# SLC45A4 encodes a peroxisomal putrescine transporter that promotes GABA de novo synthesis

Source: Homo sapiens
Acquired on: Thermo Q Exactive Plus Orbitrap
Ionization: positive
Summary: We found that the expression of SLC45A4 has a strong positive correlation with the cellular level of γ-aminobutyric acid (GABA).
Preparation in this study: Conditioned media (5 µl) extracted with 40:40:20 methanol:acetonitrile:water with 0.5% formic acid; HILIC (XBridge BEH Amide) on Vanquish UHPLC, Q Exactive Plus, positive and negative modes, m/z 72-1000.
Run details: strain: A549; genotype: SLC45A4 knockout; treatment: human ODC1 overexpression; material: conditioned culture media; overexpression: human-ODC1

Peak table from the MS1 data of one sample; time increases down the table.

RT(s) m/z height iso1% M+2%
81 172.058 6.2e4 - -
81 345.231 5.9e4 - -
81 604.354 5.1e4 - -
81 459.304 5.0e4 - -
81 177.038 4.7e4 - -
81 344.207 4.6e4 - -
81 163.100 4.6e4 - -
81 636.417 4.5e4 - -
81 169.170 4.0e4 - -
81 401.262 4.0e4 - -
82 351.213 6.6e4 - -
82 223.154 4.5e4 - -
82 695.426 6.7e4 - -
82 474.793 5.4e4 - -
82 185.165 5.3e4 - -
82 519.321 4.7e4 - -
82 432.280 1.7e5 - -
82 541.333 6.6e4 - -
82 460.275 5.7e4 - -
82 155.118 5.1e4 - -
83 429.275 5.7e4 - -
83 209.139 3.9e4 - -
83 305.157 4.7e4 - -
83 318.264 4.4e4 - -
83 240.152 5.0e4 - -
83 252.171 4.8e4 - -
83 183.025 4.6e4 - -
83 158.118 4.4e4 - -
84 183.062 1.6e5 - -
84 156.088 8.2e4 - -
84 154.005 7.7e4 - -
84 210.019 9.4e4 - -
84 139.018 8.7e4 - -
84 98.976 6.3e4 - -
84 146.019 4.9e4 - -
85 128.954 1.5e5 - -
85 124.024 1.3e5 - -
85 250.995 9.9e4 - -
85 201.026 9.6e4 - -
85 177.143 4.7e4 - -
85 115.062 4.3e4 - -
85 147.162 1.1e5 - -
85 194.041 7.6e4 - -
85 116.046 4.2e4 - -
86 206.027 1.3e5 - -
86 227.991 5.7e4 - -
86 322.213 5.4e4 - -
86 323.040 3.8e4 - -
86 262.982 1.8e5 - -
86 166.054 1.1e5 - -
86 245.099 1.1e5 - -
86 135.176 1.0e5 - -
86 402.233 8.3e4 - -
86 256.024 7.1e4 - -
86 297.991 6.5e4 - -
86 234.170 6.2e4 - -
86 72.082 6.1e4 - -
86 253.128 6.0e4 - -
86 319.136 5.9e4 - -
86 159.970 5.5e4 - -
86 309.217 5.3e4 - -
86 158.996 5.2e4 - -
86 339.018 5.1e4 - -
86 161.165 4.4e4 - -
86 389.258 4.3e4 - -
86 183.113 4.2e4 - -
86 180.095 4.0e4 - -
86 183.161 3.8e4 - -
86 176.997 1.7e5 - -
86 158.013 1.6e5 - -
86 218.034 1.3e5 - -
86 275.110 1.2e5 - -
86 358.207 1.1e5 - -
86 291.972 5.7e4 - -
86 187.058 4.8e4 - -
86 186.043 4.6e4 - -
86 438.379 4.0e4 - -
86 392.288 3.9e4 - -
86 235.018 3.8e4 - -
86 206.067 3.8e4 - -
87 180.102 1.6e5 - -
87 78.119 5.2e4 - -
87 265.177 1.4e5 - -
87 160.076 1.1e5 - -
87 153.209 8.4e4 - -
87 160.181 6.5e4 - -
87 202.056 5.4e4 - -
87 138.055 5.3e4 - -
87 182.026 5.2e4 - -
87 100.051 5.1e4 - -
87 270.040 4.9e4 - -
87 314.181 1.5e5 - -
87 185.021 1.5e5 - -
87 231.084 1.4e5 - -
87 242.053 9.7e4 - -
87 247.004 9.4e4 - -
87 188.176 5.8e4 - -
87 183.051 4.4e4 - -
87 216.028 4.3e4 - -
87 218.108 4.2e4 - -
87 267.144 4.2e4 - -
87 173.129 4.1e4 - -
88 157.170 1.1e5 - -
88 116.107 6.0e4 - -
88 229.013 5.7e4 - -
88 174.082 3.8e4 - -
88 219.110 9.9e4 - -
88 260.044 7.6e4 - -
88 224.128 6.9e4 - -
88 186.996 6.6e4 - -
88 202.180 4.9e4 - -
88 134.118 4.6e4 - -
88 97.992 4.0e4 - -
88 118.150 3.9e4 - -
88 472.275 3.9e4 - -
89 239.978 6.8e4 - -
89 202.144 4.3e4 - -
89 652.411 4.0e4 - -
89 226.144 5.2e4 - -
89 130.142 5.1e4 - -
90 503.294 3.8e4 - -
90 140.068 8.9e4 - -
91 121.065 4.7e4 - -
91 117.030 4.1e4 - -
91 146.118 3.9e4 - -
91 723.512 4.1e4 - -
91 215.223 7.6e4 - -
92 560.328 5.4e4 - -
92 635.372 4.0e4 - -
92 75.045 9.1e4 - -
92 144.102 8.0e4 - -
92 103.132 5.7e4 - -
92 446.260 5.2e4 - -
92 121.040 4.6e4 - -
92 158.096 4.2e4 - -
92 158.165 1.6e5 - -
92 569.333 5.3e4 - -
92 152.071 4.9e4 - -
92 141.102 4.4e4 - -
92 124.097 4.2e4 - -
92 209.969 4.2e4 - -
92 224.980 4.1e4 - -
93 214.998 5.3e4 - -
93 613.359 5.4e4 - -
93 182.139 3.8e4 - -
94 127.123 7.7e4 - -
94 525.307 4.3e4 - -
94 206.129 3.8e4 - -
94 214.988 1.2e5 - -
94 256.014 4.5e4 - -
94 516.302 4.4e4 - -
94 547.320 4.3e4 - -
94 94.066 4.1e4 - -
94 576.910 3.9e4 - -
94 280.954 7.9e4 - -
94 604.354 5.5e4 - -
96 162.907 1.2e5 - -
96 164.203 4.0e4 - -
96 178.107 4.9e4 - -
96 647.459 3.8e4 - -
97 247.885 3.9e4 - -
97 202.144 3.8e4 - -
97 341.252 4.7e4 - -
97 282.118 3.7e4 - -
98 205.143 4.9e4 - -
99 96.056 3.9e4 - -
99 101.108 3.8e4 - -
100 588.959 1.9e5 - -
100 335.181 4.9e4 - -
100 310.130 4.0e4 - -
100 227.128 3.7e4 - -
102 181.015 4.3e4 - -
106 576.910 2.1e5 - -
106 550.915 7.4e4 - -
107 163.983 4.3e4 - -
108 595.934 1.6e5 - -
108 619.882 1.5e5 - -
108 269.016 1.4e5 - -
108 354.264 3.9e4 - -
108 254.005 1.6e5 - -
108 230.989 1.1e5 - -
109 614.938 2.1e5 - -
109 597.912 1.9e5 - -
111 247.034 1.2e5 - -
112 267.172 4.3e4 - -
112 365.136 1.7e5 23 -
112 232.023 9.9e4 - -
112 399.178 4.6e4 - -
113 239.089 7.0e4 - -
113 299.110 1.1e5 - -
113 279.074 9.4e4 - -
113 242.100 6.3e4 - -
113 400.254 4.1e4 - -
113 256.263 3.7e4 - -
113 309.227 9.1e4 - -
113 301.056 6.8e4 - -
113 243.082 6.5e4 - -
113 394.353 5.7e4 - -
113 238.165 5.5e4 - -
113 350.327 5.1e4 - -
113 488.395 5.1e4 - -
113 326.217 4.8e4 - -
113 368.264 4.2e4 - -
113 324.275 3.8e4 - -
114 385.090 1.9e5 - -
114 402.117 1.1e5 - -
114 325.197 9.8e4 - -
114 438.379 6.3e4 - -
114 199.073 6.0e4 - -
114 393.297 4.5e4 - -
114 275.277 4.2e4 - -
114 994.330 3.9e4 70 83
114 281.171 1.3e5 - -
114 117.091 7.5e4 - -
114 242.284 5.7e4 - -
114 214.036 4.7e4 - -
114 247.154 3.9e4 - -
115 249.050 1.9e5 - -
115 264.060 1.1e5 - -
115 368.425 9.1e4 - -
115 243.064 8.0e4 - -
115 185.081 7.8e4 - -
115 203.092 6.8e4 - -
115 310.222 6.4e4 - -
115 392.264 6.3e4 - -
115 304.300 5.7e4 - -
115 267.195 5.5e4 - -
115 220.118 5.3e4 - -
115 210.185 4.6e4 - -
115 278.211 4.6e4 - -
115 295.158 4.2e4 - -
115 237.144 9.4e4 - -
115 278.132 6.6e4 - -
115 210.041 5.9e4 - -
115 194.154 9.4e4 - -
115 164.079 7.4e4 - -
116 192.138 5.1e4 - -
116 237.169 4.2e4 - -
116 166.098 7.3e4 - -
116 240.087 5.0e4 - -
116 204.102 4.5e4 - -
116 226.055 4.4e4 - -
116 237.159 4.0e4 - -
117 296.100 1.8e5 - -
117 103.087 1.4e5 - -
117 284.331 1.3e5 - -
117 308.280 1.1e5 - -
117 344.157 1.1e5 - -
117 157.050 9.0e4 - -
117 326.254 8.1e4 - -
117 287.100 7.5e4 - -
117 270.279 6.3e4 - -
117 129.018 6.0e4 - -
117 264.144 5.3e4 - -
117 140.045 4.4e4 - -
117 482.405 4.3e4 - -
117 123.081 4.3e4 - -
117 120.056 3.9e4 - -
117 250.180 3.9e4 - -
117 244.227 3.9e4 - -
117 259.154 1.4e5 - -
117 259.105 8.2e4 - -
117 238.180 6.7e4 - -
117 228.196 5.5e4 - -
117 396.128 4.8e4 - -
117 293.196 4.6e4 - -
117 270.073 4.2e4 - -
117 183.077 4.2e4 - -
117 167.107 4.1e4 - -
117 316.321 3.9e4 - -
117 306.264 3.9e4 - -
117 207.124 3.9e4 - -
117 148.097 1.4e5 - -
117 191.128 4.2e4 - -
117 225.196 4.0e4 - -
118 193.002 1.9e5 - -
118 160.062 1.6e5 - -
118 226.034 1.3e5 - -
118 304.285 1.2e5 - -
118 406.280 1.1e5 - -
118 214.253 1.1e5 - -
118 230.140 1.0e5 - -
118 246.243 9.1e4 - -
118 207.018 9.0e4 - -
118 194.997 7.1e4 - -
118 322.186 6.1e4 - -
118 198.185 5.9e4 - -
118 413.250 5.4e4 - -
118 115.095 4.9e4 - -
118 175.108 4.1e4 - -
118 252.181 4.1e4 - -
118 302.269 3.8e4 - -
118 237.196 1.2e5 - -
118 290.269 1.2e5 - -
118 192.123 8.0e4 - -
118 178.986 7.4e4 - -
118 327.141 7.2e4 - -
118 179.128 6.6e4 - -
118 282.191 5.5e4 - -
118 172.097 5.4e4 - -
118 403.101 5.2e4 - -
118 214.984 5.2e4 - -
118 115.076 5.2e4 - -
118 168.138 5.2e4 - -
118 138.066 5.0e4 - -
118 161.046 4.7e4 - -
118 195.186 4.4e4 - -
118 300.290 4.3e4 - -
119 223.154 9.3e4 - -
119 355.233 7.0e4 - -
119 156.102 5.1e4 - -
119 152.107 2.0e5 - -
119 592.391 1.3e5 - -
119 719.466 1.2e5 69 -
119 182.118 1.2e5 - -
119 170.118 1.1e5 - -
119 201.196 9.9e4 - -
119 653.425 8.7e4 - -
119 221.078 8.3e4 - -
119 369.223 8.2e4 - -
119 191.092 8.2e4 - -
119 206.067 7.6e4 - -
119 788.616 6.8e4 - -
119 253.128 6.7e4 - -
119 325.121 6.6e4 - -
119 209.138 6.6e4 - -
119 198.149 5.4e4 - -
119 126.092 5.3e4 - -
119 153.103 5.3e4 - -
119 258.279 5.2e4 - -
119 185.129 4.3e4 - -
119 156.138 2.0e5 - -
119 351.213 1.9e5 - -
119 138.091 1.9e5 - -
119 703.575 1.7e5 39 -
119 358.207 1.5e5 - -
119 200.201 1.5e5 - -
119 504.338 1.5e5 - -
119 460.312 1.5e5 - -
119 231.084 1.4e5 - -
119 760.585 1.3e5 51 -
119 226.129 1.2e5 - -
119 697.453 1.2e5 88 -
119 437.291 1.2e5 - -
119 219.174 1.2e5 - -
119 402.234 1.1e5 - -
119 741.479 1.1e5 - -
119 294.206 1.1e5 - -
119 416.286 1.0e5 - -
119 736.432 1.0e5 - -
119 636.417 9.9e4 - -
119 763.994 9.9e4 - -
119 272.258 9.8e4 - -
119 207.144 9.6e4 - -
119 126.066 9.4e4 - -
119 785.505 8.8e4 68 -
119 503.330 8.4e4 - -
119 326.196 8.2e4 - -
119 446.260 8.2e4 - -
119 357.087 7.5e4 - -
119 235.118 6.9e4 - -
119 561.332 6.5e4 - -
119 282.206 6.1e4 - -
119 372.259 6.0e4 - -
119 439.266 5.9e4 - -
119 88.040 5.5e4 - -
119 299.149 5.5e4 - -
119 179.118 5.5e4 - -
119 146.060 5.5e4 - -
119 272.295 5.4e4 - -
119 807.518 5.3e4 111 -
119 252.207 5.2e4 - -
119 209.129 5.1e4 - -
119 241.116 5.0e4 - -
119 236.165 5.0e4 - -
119 415.779 5.0e4 - -
119 177.112 4.9e4 - -
119 253.191 4.9e4 - -
119 182.139 4.7e4 - -
119 226.165 4.7e4 - -
119 245.136 4.5e4 - -
119 289.162 4.5e4 - -
119 523.359 4.4e4 - -
119 186.185 4.3e4 - -
119 211.181 4.3e4 - -
120 160.043 1.8e5 - -
120 328.212 1.3e5 - -
120 158.190 1.2e5 - -
120 155.118 1.1e5 - -
120 182.081 8.8e4 - -
120 267.180 8.0e4 - -
120 144.175 7.4e4 - -
120 176.071 6.1e4 - -
120 240.181 4.9e4 - -
120 184.133 4.6e4 - -
120 135.067 4.3e4 - -
120 314.181 1.9e5 - -
120 428.249 1.3e5 - -
120 675.440 1.1e5 88 -
120 157.170 1.0e5 - -
